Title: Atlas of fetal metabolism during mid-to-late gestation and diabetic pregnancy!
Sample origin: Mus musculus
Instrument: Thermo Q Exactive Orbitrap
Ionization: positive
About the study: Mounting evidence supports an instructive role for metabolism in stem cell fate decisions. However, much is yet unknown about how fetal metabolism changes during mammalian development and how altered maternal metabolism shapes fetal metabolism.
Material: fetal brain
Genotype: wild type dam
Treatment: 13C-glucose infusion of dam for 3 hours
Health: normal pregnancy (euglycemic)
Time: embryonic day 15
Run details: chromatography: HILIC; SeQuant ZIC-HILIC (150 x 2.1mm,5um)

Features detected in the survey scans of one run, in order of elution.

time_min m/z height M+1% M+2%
25.25 170.1536 3.8e3 - -
25.25 297.2409 3.6e3 - -
25.31 230.1296 6.0e3 - -
25.31 309.1793 4.0e3 - -
25.31 269.2095 3.7e3 - -
25.31 267.1702 3.2e3 - -
25.37 230.2468 5.7e4 14 -
25.37 215.1568 4.6e3 - -
25.37 460.0321 3.8e3 - -
25.37 198.1483 3.4e3 - -
25.43 327.1687 3.4e3 - -
25.50 171.1032 4.7e3 - -
25.50 241.2153 3.8e3 - -
25.55 159.1486 7.1e3 - -
25.55 260.1479 3.8e3 - -
25.62 219.1945 4.9e3 - -
25.62 223.1680 4.5e3 - -
25.68 304.2983 1.3e4 - -
25.68 280.1529 4.4e3 - -
25.68 126.0740 3.8e3 - -
25.73 251.1264 4.5e3 - -
25.73 324.1425 4.4e3 - -
25.73 256.2257 4.4e3 - -
25.73 134.0804 4.1e3 - -
25.73 294.1318 3.8e3 - -
25.73 159.0646 3.7e3 - -
25.73 148.0962 3.6e3 - -
25.73 257.2206 3.4e3 - -
25.80 171.1196 7.5e3 - -
25.80 229.1257 4.3e3 - -
25.80 240.1218 3.9e3 - -
25.85 171.1370 2.2e4 - -
25.85 225.1835 4.3e3 - -
25.85 242.1740 4.3e3 - -
25.85 164.1357 4.2e3 - -
25.85 157.1330 4.2e3 - -
25.85 138.0909 4.1e3 - -
25.85 306.2984 4.0e3 - -
25.85 344.0328 3.7e3 - -
25.85 385.1449 3.7e3 - -
25.85 346.0300 3.6e3 - -
25.85 299.1586 3.4e3 - -
25.91 202.2157 2.5e4 - -
25.91 149.0593 4.1e3 - -
25.91 193.1426 3.9e3 - -
25.91 112.0505 3.7e3 - -
25.97 212.1773 3.1e4 - -
25.97 319.1647 4.3e3 - -
25.97 164.0912 4.1e3 - -
25.97 194.1284 3.8e3 - -
25.97 138.0544 3.7e3 - -
25.97 496.4181 3.5e3 - -
26.03 167.0810 4.2e3 - -
26.03 79.0293 3.6e3 - -
26.09 490.9779 6.5e3 - -
26.09 231.1579 4.7e3 - -
26.09 240.1347 4.2e3 - -
26.09 254.1486 4.1e3 - -
26.15 228.2675 8.0e3 - -
26.15 104.0824 4.7e3 - -
26.15 343.2039 4.6e3 - -
26.15 223.1681 4.4e3 - -
26.20 239.2358 4.8e3 - -
26.20 192.1377 4.5e3 - -
26.20 153.0501 4.3e3 - -
26.20 492.9746 4.0e3 - -
26.20 215.1014 4.0e3 - -
26.26 460.0322 4.5e3 - -
26.32 410.1822 4.4e3 - -
26.38 91.0544 5.2e3 - -
26.38 157.1331 4.6e3 - -
26.38 380.3349 4.4e3 - -
26.38 170.0807 4.3e3 - -
26.44 212.0602 4.3e4 - -
26.44 213.1949 5.6e3 - -
26.44 256.2258 3.7e3 - -
26.49 171.1061 5.8e3 - -
26.49 224.0905 5.0e3 - -
26.49 268.1530 4.9e3 - -
26.49 371.3140 4.6e3 - -
26.49 89.0712 4.3e3 - -
26.56 186.2210 3.5e4 - -
26.56 112.0505 3.6e3 - -
26.61 214.2158 6.8e3 - -
26.61 152.0700 3.8e3 - -
26.68 200.2364 8.9e3 - -
26.68 174.1846 4.6e3 - -
26.68 240.1219 3.6e3 - -
26.73 158.1898 3.4e4 - -
26.73 212.0673 5.4e3 - -
26.73 171.1040 5.4e3 - -
26.79 194.1534 7.5e3 - -
26.79 171.0544 6.6e3 - -
26.79 341.2164 5.4e3 - -
26.79 245.2097 4.5e3 - -
26.79 135.0800 4.3e3 - -
26.79 260.1480 3.8e3 - -
26.79 141.0504 3.5e3 - -
26.86 215.1016 5.0e3 - -
26.86 241.1436 4.2e3 - -
